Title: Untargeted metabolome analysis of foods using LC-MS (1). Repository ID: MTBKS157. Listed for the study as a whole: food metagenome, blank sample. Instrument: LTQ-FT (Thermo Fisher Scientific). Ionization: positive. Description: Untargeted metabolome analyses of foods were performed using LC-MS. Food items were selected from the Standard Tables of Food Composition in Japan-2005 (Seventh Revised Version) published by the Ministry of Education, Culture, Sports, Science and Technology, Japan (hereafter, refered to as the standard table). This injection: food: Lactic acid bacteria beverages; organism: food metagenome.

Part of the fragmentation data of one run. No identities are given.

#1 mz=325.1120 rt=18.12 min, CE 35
{"peaks": [[145.054, 8], [146.007, 8], [254.148, 6], [259.145, 5], [259.843, 18], [269.226, 23], [272.040, 31], [289.235, 19], [289.942, 100], [308.133, 43]]}

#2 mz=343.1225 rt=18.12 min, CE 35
{"peaks": [[162.863, 5], [264.941, 3], [283.133, 3], [289.038, 4], [289.830, 3], [306.787, 9], [308.133, 4], [315.274, 3], [324.922, 100], [325.915, 5]]}

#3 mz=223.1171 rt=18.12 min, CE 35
{"peaks": [[96.934, 5], [159.000, 6], [162.934, 28], [169.016, 5], [176.980, 47], [179.044, 5], [186.939, 24], [195.066, 12], [204.922, 100], [207.070, 12]]}

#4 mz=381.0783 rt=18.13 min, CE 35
{"peaks": [[200.977, 36], [219.058, 34], [249.019, 10], [290.249, 100], [291.206, 42], [335.174, 9], [345.317, 13], [362.160, 37], [363.175, 49], [369.807, 10]]}

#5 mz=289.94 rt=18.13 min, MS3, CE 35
{"peaks": [[126.984, 24], [128.234, 24], [166.289, 32], [182.160, 27], [211.510, 87], [223.249, 37], [230.150, 58], [244.337, 25], [254.032, 98], [272.249, 100]]}

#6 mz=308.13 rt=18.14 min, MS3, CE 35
{"peaks": [[138.653, 14], [174.984, 12], [175.889, 17], [182.200, 18], [202.084, 12], [230.063, 14], [242.080, 12], [252.648, 37], [271.903, 50], [289.934, 100]]}

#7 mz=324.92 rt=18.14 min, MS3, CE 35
{"peaks": [[259.385, 19], [264.869, 52], [271.199, 25], [279.480, 24], [282.151, 19], [289.143, 22], [295.084, 17], [297.201, 51], [306.920, 100], [307.592, 18]]}

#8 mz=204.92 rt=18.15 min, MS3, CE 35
{"peaks": [[145.131, 9], [149.062, 10], [150.965, 9], [159.044, 12], [161.034, 13], [163.060, 13], [168.979, 10], [175.121, 14], [177.031, 100], [187.007, 64]]}

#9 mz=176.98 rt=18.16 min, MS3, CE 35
{"peaks": [[104.876, 8], [120.962, 24], [134.873, 15], [141.120, 5], [148.995, 100], [158.964, 11], [162.111, 8]]}

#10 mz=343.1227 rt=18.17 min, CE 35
{"peaks": [[163.082, 4], [180.789, 4], [199.038, 6], [241.056, 4], [258.953, 3], [290.187, 5], [307.223, 5], [313.203, 6], [324.367, 20], [325.022, 100]]}

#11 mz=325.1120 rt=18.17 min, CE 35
{"peaks": [[162.915, 12], [163.906, 11], [217.989, 4], [254.006, 5], [259.897, 21], [268.269, 19], [269.162, 63], [272.102, 28], [289.904, 100], [308.071, 31]]}

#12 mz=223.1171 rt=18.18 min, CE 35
{"peaks": [[96.979, 3], [144.971, 5], [159.050, 8], [162.960, 33], [167.052, 4], [168.960, 5], [176.960, 45], [186.892, 32], [195.004, 7], [204.960, 100]]}

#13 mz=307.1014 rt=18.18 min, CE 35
{"peaks": [[163.008, 9], [228.928, 13], [240.747, 7], [242.972, 8], [246.813, 8], [253.094, 6], [261.063, 10], [271.073, 29], [279.063, 6], [289.065, 100]]}

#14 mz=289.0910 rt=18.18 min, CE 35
{"peaks": [[126.988, 21], [144.894, 13], [162.964, 10], [208.018, 25], [242.977, 12], [253.166, 30], [261.151, 10], [270.315, 11], [271.056, 100], [280.013, 53]]}

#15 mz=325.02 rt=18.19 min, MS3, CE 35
{"peaks": [[135.048, 71], [145.025, 28], [162.466, 24], [245.398, 54], [255.440, 54], [265.243, 36], [282.198, 41], [282.858, 67], [297.139, 100], [307.220, 69]]}

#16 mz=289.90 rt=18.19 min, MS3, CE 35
{"peaks": [[126.964, 44], [128.311, 49], [146.153, 73], [158.479, 34], [202.667, 19], [205.714, 62], [242.253, 100], [253.757, 19], [260.188, 26], [272.177, 72]]}

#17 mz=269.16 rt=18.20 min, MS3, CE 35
{"peaks": [[184.847, 4], [212.260, 52], [213.149, 100]]}

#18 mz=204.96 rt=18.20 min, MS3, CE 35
{"peaks": [[133.138, 8], [136.994, 9], [144.984, 12], [149.047, 23], [157.104, 10], [159.098, 10], [161.028, 11], [163.087, 30], [177.034, 100], [187.047, 26]]}

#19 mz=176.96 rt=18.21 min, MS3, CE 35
{"peaks": [[76.803, 16], [105.055, 18], [135.047, 100], [147.189, 11], [149.078, 90], [158.850, 41]]}

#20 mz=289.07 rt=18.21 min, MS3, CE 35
{"peaks": [[127.106, 9], [213.014, 11], [216.992, 18], [225.168, 13], [241.144, 8], [243.109, 17], [245.300, 14], [253.018, 12], [260.999, 22], [271.115, 100]]}

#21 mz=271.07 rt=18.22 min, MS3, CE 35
{"peaks": [[95.043, 13], [145.379, 15], [182.943, 37], [192.782, 24], [203.083, 13], [225.027, 22], [235.090, 19], [241.154, 30], [243.030, 27], [253.058, 100]]}

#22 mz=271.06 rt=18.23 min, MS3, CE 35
{"peaks": [[164.835, 11], [199.247, 26], [210.884, 20], [223.134, 12], [225.015, 24], [229.116, 19], [234.963, 22], [241.086, 22], [243.078, 19], [253.066, 100]]}

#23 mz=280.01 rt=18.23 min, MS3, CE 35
{"peaks": [[84.832, 6], [126.731, 7], [144.864, 18], [162.454, 9], [198.965, 38], [208.085, 3], [220.044, 4], [262.209, 4], [271.043, 100], [272.078, 11]]}

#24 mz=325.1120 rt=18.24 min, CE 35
{"peaks": [[145.998, 13], [163.875, 12], [242.035, 6], [253.934, 8], [259.941, 10], [268.210, 14], [269.167, 61], [272.120, 19], [289.943, 100], [308.140, 29]]}

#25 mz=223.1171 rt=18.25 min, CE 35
{"peaks": [[156.999, 10], [158.837, 8], [162.835, 46], [176.931, 51], [179.137, 4], [187.013, 27], [193.020, 6], [195.047, 5], [204.931, 100], [207.013, 7]]}

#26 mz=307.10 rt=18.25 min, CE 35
{"peaks": [[116.894, 4], [144.971, 8], [162.921, 10], [241.054, 6], [243.000, 7], [247.133, 5], [259.007, 4], [260.997, 11], [270.987, 22], [289.035, 100]]}

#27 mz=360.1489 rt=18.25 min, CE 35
{"peaks": [[179.933, 4], [259.953, 8], [270.991, 13], [289.943, 7], [307.959, 11], [325.238, 45], [325.993, 100], [342.397, 11], [343.250, 32], [343.923, 69]]}

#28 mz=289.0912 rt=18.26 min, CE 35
{"peaks": [[126.902, 11], [145.041, 9], [198.972, 14], [208.000, 13], [229.064, 7], [243.057, 8], [253.199, 19], [261.118, 8], [271.081, 100], [279.994, 55]]}

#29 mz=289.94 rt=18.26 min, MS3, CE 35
{"peaks": [[146.270, 16], [163.894, 48], [211.869, 33], [225.177, 11], [244.125, 35], [254.218, 61], [272.150, 100]]}

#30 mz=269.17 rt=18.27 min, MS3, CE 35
{"peaks": [[184.083, 2], [212.271, 40], [213.164, 100], [253.141, 11]]}
